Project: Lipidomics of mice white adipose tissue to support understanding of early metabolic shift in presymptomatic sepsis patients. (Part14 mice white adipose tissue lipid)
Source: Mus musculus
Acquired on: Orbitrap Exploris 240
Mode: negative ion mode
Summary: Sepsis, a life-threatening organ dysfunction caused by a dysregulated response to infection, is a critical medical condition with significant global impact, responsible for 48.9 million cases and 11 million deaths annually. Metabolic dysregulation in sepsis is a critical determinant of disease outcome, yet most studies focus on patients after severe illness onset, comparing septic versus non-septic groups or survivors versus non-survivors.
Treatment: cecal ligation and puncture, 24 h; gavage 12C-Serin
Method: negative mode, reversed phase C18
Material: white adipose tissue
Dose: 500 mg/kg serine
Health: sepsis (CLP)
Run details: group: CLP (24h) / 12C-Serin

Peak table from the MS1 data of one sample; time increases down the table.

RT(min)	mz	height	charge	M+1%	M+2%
3.48	721.964	2.1e5	-	-	-
3.48	449.042	2.1e5	-	-	-
3.48	772.109	2.0e5	1	67	-
3.48	763.076	1.9e5	-	-	-
3.48	806.038	1.9e5	-	-	-
3.48	700.106	1.9e5	-	-	-
3.48	201.071	1.7e5	-	-	-
3.48	651.040	1.6e5	-	-	-
3.48	757.013	1.5e5	-	-	-
3.48	808.036	1.3e5	-	-	-
3.49	769.032	3.7e5	1	76	78
3.49	203.074	3.3e5	-	-	-
3.49	641.106	2.6e5	1	65	37
3.49	770.106	2.5e5	-	-	-
3.49	773.971	2.5e5	1	74	51
3.49	595.099	2.1e5	-	-	-
3.49	729.994	1.7e5	-	-	-
3.49	719.966	1.5e5	-	-	-
3.49	777.083	1.4e5	-	-	-
3.49	433.871	1.4e5	-	-	-
3.49	377.272	1.3e5	-	-	-
3.50	711.069	2.3e5	1	50	-
3.50	956.260	1.9e5	1	64	-
3.52	626.271	1.1e6	1	25	-
3.53	740.263	1.6e5	-	-	-
3.53	804.013	1.3e5	-	-	-
3.55	741.062	1.1e6	1	63	44
3.55	785.092	9.0e5	1	71	50
3.55	707.076	8.7e5	1	64	79
3.55	795.963	7.7e5	1	54	106
3.55	673.098	7.0e5	1	36	15
3.55	770.017	5.7e5	1	65	44
3.55	717.104	3.4e5	1	64	48
3.55	805.992	2.2e5	1	54	65
3.55	734.096	1.9e5	1	68	74
3.56	341.049	2.4e5	1	19	-
3.56	910.003	1.5e5	1	78	71
3.57	920.033	1.4e5	1	69	71
3.59	700.002	1.2e6	1	49	67
3.59	693.969	4.9e5	1	39	20
3.59	710.031	3.1e5	1	60	47
3.59	681.942	2.9e5	1	45	41
3.59	714.055	2.5e5	1	62	65
3.59	679.945	2.1e5	1	45	-
3.59	703.993	1.7e5	-	-	-
3.59	653.083	1.6e5	1	61	56
3.60	745.049	2.1e5	-	-	-
3.62	221.889	1.6e5	-	-	-
3.64	621.111	9.7e5	1	40	24
3.64	630.007	7.2e5	1	45	94
3.64	640.036	6.8e5	1	53	57
3.64	650.065	1.9e5	1	47	32
3.64	621.976	1.4e5	-	-	-
3.65	634.002	2.1e5	1	35	20
3.65	261.892	1.8e5	-	-	-
3.65	418.071	1.3e5	1	23	-
3.66	416.074	1.3e5	-	-	-
3.67	205.840	5.0e5	-	-	-
3.67	804.013	1.5e5	1	63	67
3.68	209.834	1.7e5	-	-	-
3.69	207.837	5.0e5	-	-	-
3.69	303.939	1.3e5	-	-	-
3.73	747.046	1.6e5	-	-	-
3.73	727.123	1.3e5	-	-	-
3.74	846.011	1.1e6	-	-	-
3.74	848.009	6.9e5	-	-	-
3.74	833.042	3.9e5	-	-	-
3.74	807.044	2.2e5	-	-	-
3.75	870.047	6.4e5	-	-	-
3.75	521.081	5.7e5	-	-	-
3.75	869.050	5.2e5	-	-	-
3.75	824.061	3.8e5	-	-	-
3.75	886.052	3.1e5	-	-	-
3.75	850.124	2.5e5	-	-	-
3.76	812.100	5.7e5	1	65	71
3.76	896.083	4.9e5	-	-	-
3.76	783.096	4.8e5	-	-	-
3.76	841.173	4.6e5	1	60	-
3.76	431.104	3.4e5	-	-	-
3.76	731.067	3.0e5	-	-	-
3.76	798.168	2.5e5	-	-	-
3.76	880.077	2.5e5	-	-	-
3.76	749.167	2.1e5	-	-	-
3.77	203.074	7.5e5	-	-	-
3.77	754.178	7.1e5	-	-	-
3.77	201.071	4.6e5	-	-	-
3.77	773.068	4.2e5	-	-	-
3.77	865.503	3.4e5	-	-	-
3.77	835.045	3.4e5	-	-	-
3.77	785.096	3.2e5	-	-	-
3.77	817.072	3.2e5	-	-	-
3.77	456.274	3.0e5	-	-	-
3.77	773.143	2.7e5	-	-	-
3.77	855.052	2.7e5	-	-	-
3.77	854.046	2.4e5	-	-	-
3.78	746.167	1.1e6	1	62	50
3.78	298.047	9.2e5	-	-	-
3.78	357.014	6.9e5	-	-	-
3.78	709.169	6.8e5	1	56	43
3.78	507.121	6.3e5	-	-	-
3.78	831.044	6.2e5	-	-	-
3.78	299.044	4.6e5	-	-	-
3.78	849.009	4.3e5	-	-	-
3.78	764.156	4.3e5	1	70	-
3.78	849.123	4.1e5	-	-	-
3.78	763.157	3.9e5	-	-	-
3.78	958.052	3.8e5	-	-	-
3.78	867.128	3.7e5	1	77	64
3.78	317.072	3.5e5	-	-	-
3.78	1418.264	3.5e5	-	-	-
3.78	881.078	2.7e5	-	-	-
3.78	774.142	2.6e5	-	-	-
3.78	888.051	2.4e5	-	-	-
3.78	359.011	2.3e5	-	-	-
3.78	872.044	2.2e5	-	-	-
3.78	790.176	2.1e5	-	-	-
3.79	868.049	7.0e5	-	-	-
3.79	445.084	5.0e5	-	-	-
3.79	897.083	4.4e5	1	62	-
3.79	775.066	2.9e5	-	-	-
3.79	565.109	2.3e5	-	-	-
3.79	843.148	2.3e5	-	-	-
3.80	878.077	5.3e5	1	71	-
3.80	832.092	5.0e5	-	-	-
3.80	443.247	2.8e5	-	-	-
3.80	871.048	2.4e5	-	-	-
3.80	851.122	2.3e5	-	-	-
3.80	771.146	2.1e5	-	-	-
3.80	373.045	2.0e5	-	-	-
3.81	669.120	9.8e5	-	-	-
3.81	1347.246	3.8e5	-	-	-
3.81	1350.240	1.6e5	-	-	-
3.82	754.075	1.0e6	1	55	42
3.82	645.130	4.5e5	1	54	77
3.82	806.043	4.3e5	-	-	-
3.82	816.071	4.2e5	-	-	-
3.82	671.119	4.1e5	-	-	-
3.82	850.007	2.2e5	-	-	-
3.82	841.071	1.8e5	-	-	-
3.82	827.102	1.4e5	-	-	-
3.82	1384.220	1.4e5	-	-	-
3.83	725.121	1.1e6	1	62	40
3.83	844.013	8.8e5	1	55	-
3.83	734.018	7.8e5	1	50	84
3.83	847.011	7.7e5	-	-	-
3.83	832.044	3.4e5	-	-	-
3.84	559.217	1.4e5	-	-	-
3.84	852.048	1.4e5	-	-	-
3.86	568.112	1.8e5	1	47	83
3.90	755.115	1.0e6	1	64	49
3.90	721.128	3.4e5	1	51	68
3.90	748.146	1.9e5	1	60	56
3.92	793.985	1.9e5	1	56	97
3.92	229.874	1.6e5	-	-	-
3.93	804.013	2.2e5	1	77	82
3.94	303.939	1.3e5	-	-	-
3.95	493.242	2.4e5	-	-	-
3.95	299.002	1.7e5	-	-	-
3.97	256.955	3.4e5	-	-	-
3.97	783.114	2.7e5	1	74	52
3.97	502.137	2.1e5	1	25	50
3.98	831.094	4.1e5	1	61	45
3.98	841.987	3.4e5	1	56	-
3.98	839.990	3.0e5	1	85	-
3.98	850.017	3.0e5	1	55	61
3.98	341.049	2.2e5	-	-	-
3.98	261.892	2.1e5	-	-	-
3.99	217.866	2.5e5	-	-	-
4.02	570.153	5.9e5	1	32	90
4.02	580.181	5.5e5	1	32	66
4.02	590.210	1.7e5	1	39	38
4.02	574.147	1.6e5	-	-	-
4.03	860.065	1.2e5	-	-	-
4.04	784.068	7.7e5	-	-	-
4.04	239.949	2.0e5	-	-	-
4.04	778.036	1.4e5	-	-	-
4.04	875.143	1.3e5	1	59	-
4.05	671.099	1.1e6	1	63	50
4.05	519.103	5.1e5	1	42	27
4.05	412.192	3.9e5	1	37	-
4.05	743.139	2.8e5	-	-	-
4.05	447.064	2.2e5	1	37	31
4.05	373.045	1.5e5	1	37	-
4.06	803.104	1.2e6	-	-	-
4.06	721.126	1.2e6	1	59	76
4.06	641.107	1.1e6	1	61	40
4.06	202.079	1.1e6	1	10	-
4.06	505.051	1.0e6	1	39	31
4.06	804.105	9.9e5	-	-	-
4.06	805.104	8.9e5	1	54	21
4.06	667.141	7.3e5	1	59	36
4.06	454.134	7.1e5	1	23	68
4.06	748.147	6.9e5	1	66	48
4.06	448.099	5.6e5	1	22	10
4.06	821.116	5.0e5	1	74	65
4.06	849.111	3.8e5	1	74	70
4.06	383.189	3.1e5	-	-	-
4.06	203.087	2.9e5	-	-	-
4.06	219.892	2.8e5	-	-	-
4.06	744.137	2.8e5	1	75	41
